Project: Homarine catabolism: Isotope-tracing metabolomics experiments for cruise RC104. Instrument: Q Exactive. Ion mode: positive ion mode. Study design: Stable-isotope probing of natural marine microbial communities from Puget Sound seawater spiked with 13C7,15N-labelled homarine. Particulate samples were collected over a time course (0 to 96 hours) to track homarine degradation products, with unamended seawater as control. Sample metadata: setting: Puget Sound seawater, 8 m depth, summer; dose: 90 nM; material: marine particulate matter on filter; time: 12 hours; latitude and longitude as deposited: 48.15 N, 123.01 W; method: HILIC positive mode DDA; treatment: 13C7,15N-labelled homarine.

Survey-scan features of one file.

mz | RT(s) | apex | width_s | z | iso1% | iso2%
229.072 | 1312 | 7.0e3 | 41 | - | - | -
188.923 | 1312 | 6.9e3 | 17 | - | - | -
125.071 | 1314 | 2.1e4 | 13 | - | - | -
81.521 | 1314 | 8.4e3 | 85 | - | - | -
409.880 | 1315 | 8.0e3 | 39 | - | - | -
142.123 | 1320 | 8.8e3 | 486 | - | - | -
149.060 | 1320 | 6.9e3 | 63 | - | - | -
320.911 | 1322 | 7.2e3 | 16 | - | - | -
95.040 | 1322 | 7.0e3 | 47 | - | - | -
222.112 | 1324 | 7.0e3 | 42 | - | - | -
223.050 | 1325 | 8.0e3 | 38 | - | - | -
229.072 | 1326 | 6.8e3 | 11 | - | - | -
345.916 | 1328 | 7.5e3 | 25 | - | - | -
73.040 | 1328 | 6.8e3 | 21 | - | - | -
181.031 | 1330 | 2.9e4 | 25 | - | - | -
333.055 | 1330 | 9.0e3 | 98 | - | - | -
436.342 | 1331 | 1.2e4 | 100 | - | - | -
245.020 | 1331 | 9.4e3 | 145 | - | - | -
166.071 | 1331 | 9.0e3 | 120 | - | - | -
167.068 | 1331 | 8.0e3 | 79 | - | - | -
95.086 | 1332 | 1.0e4 | 190 | - | - | -
259.963 | 1332 | 8.0e3 | 14 | - | - | -
123.049 | 1332 | 7.2e3 | 11 | - | - | -
111.541 | 1332 | 6.9e3 | 32 | - | - | -
378.905 | 1332 | 6.8e3 | 11 | - | - | -
125.071 | 1335 | 1.8e4 | 62 | - | - | -
167.013 | 1335 | 9.4e3 | 94 | - | - | -
138.987 | 1335 | 7.4e3 | 8 | - | - | -
223.987 | 1338 | 9.0e3 | 70 | - | - | -
149.117 | 1338 | 8.6e3 | 74 | - | - | -
212.938 | 1338 | 8.2e3 | 28 | - | - | -
308.886 | 1339 | 7.7e3 | 86 | - | - | -
106.972 | 1339 | 7.5e3 | 41 | - | - | -
98.060 | 1339 | 7.0e3 | 13 | - | - | -
96.024 | 1341 | 6.8e3 | 20 | - | - | -
151.131 | 1342 | 7.7e3 | 25 | - | - | -
292.908 | 1343 | 9.1e3 | 30 | - | - | -
436.342 | 1343 | 7.5e3 | 36 | - | - | -
123.049 | 1343 | 7.2e3 | 24 | - | - | -
114.559 | 1345 | 1.1e4 | 39 | - | - | -
164.921 | 1345 | 9.9e3 | 8 | - | - | -
98.985 | 1345 | 8.6e3 | 129 | - | - | -
151.096 | 1345 | 7.0e3 | 32 | - | - | -
163.075 | 1346 | 8.4e3 | 40 | - | - | -
149.060 | 1346 | 7.1e3 | 10 | - | - | -
136.946 | 1346 | 6.8e3 | 70 | - | - | -
181.031 | 1348 | 2.6e4 | 13 | - | - | -
219.930 | 1348 | 1.3e4 | 41 | - | - | -
187.945 | 1348 | 1.1e4 | 25 | - | - | -
146.037 | 1348 | 8.8e3 | 67 | - | - | -
105.074 | 1348 | 6.9e3 | 72 | - | - | -
296.926 | 1351 | 1.0e4 | 82 | - | - | -
102.067 | 1351 | 7.9e3 | 77 | - | - | -
222.112 | 1351 | 7.1e3 | 39 | - | - | -
260.001 | 1353 | 7.0e3 | 56 | - | - | -
208.191 | 1355 | 7.6e3 | 11 | - | - | -
183.028 | 1355 | 7.5e3 | 24 | - | - | -
152.128 | 1355 | 7.0e3 | 90 | - | - | -
73.078 | 1355 | 7.0e3 | 18 | - | - | -
268.154 | 1355 | 6.8e3 | 20 | - | - | -
264.909 | 1356 | 8.2e3 | 44 | - | - | -
274.906 | 1358 | 1.1e4 | 183 | - | - | -
375.925 | 1359 | 7.4e3 | 32 | - | - | -
101.079 | 1359 | 6.9e3 | 64 | - | - | -
157.134 | 1360 | 7.4e3 | 34 | - | - | -
335.907 | 1362 | 7.3e3 | 24 | - | - | -
275.940 | 1363 | 1.5e4 | 34 | - | - | -
419.915 | 1363 | 8.2e3 | 238 | - | - | -
144.102 | 1363 | 7.4e3 | 41 | - | - | -
112.932 | 1363 | 7.3e3 | 13 | - | - | -
174.001 | 1365 | 1.5e4 | 67 | - | - | -
99.092 | 1365 | 6.9e3 | 21 | - | - | -
332.279 | 1365 | 6.7e3 | 6 | - | - | -
145.019 | 1367 | 1.8e4 | 81 | - | - | -
228.951 | 1367 | 8.1e3 | 77 | - | - | -
281.945 | 1367 | 7.4e3 | 35 | - | - | -
244.191 | 1369 | 7.9e3 | 36 | - | - | -
181.031 | 1370 | 3.1e4 | 17 | - | - | -
334.089 | 1371 | 2.4e4 | 508 | - | - | -
221.017 | 1371 | 1.4e4 | 26 | - | - | -
156.003 | 1371 | 1.0e4 | 18 | - | - | -
181.163 | 1371 | 9.5e3 | 21 | - | - | -
217.950 | 1371 | 8.9e3 | 94 | - | - | -
196.967 | 1371 | 8.0e3 | 88 | - | - | -
153.051 | 1371 | 7.3e3 | 48 | - | - | -
175.981 | 1373 | 3.4e4 | 65 | - | - | -
217.008 | 1373 | 2.4e4 | 309 | - | - | -
318.112 | 1373 | 1.5e4 | 116 | - | - | -
128.071 | 1373 | 7.4e3 | 11 | - | - | -
76.040 | 1373 | 6.7e3 | 22 | - | - | -
178.969 | 1374 | 1.3e4 | 39 | - | - | -
234.115 | 1374 | 8.6e3 | 30 | - | - | -
237.981 | 1374 | 6.7e3 | 29 | - | - | -
180.003 | 1376 | 2.0e4 | 49 | - | - | -
255.953 | 1376 | 1.3e4 | 71 | - | - | -
206.943 | 1376 | 6.9e3 | 20 | - | - | -
368.866 | 1376 | 6.7e3 | 43 | - | - | -
82.014 | 1377 | 5.1e4 | 194 | - | - | -
165.064 | 1377 | 9.3e3 | 45 | - | - | -
256.987 | 1377 | 9.1e3 | 36 | - | - | -
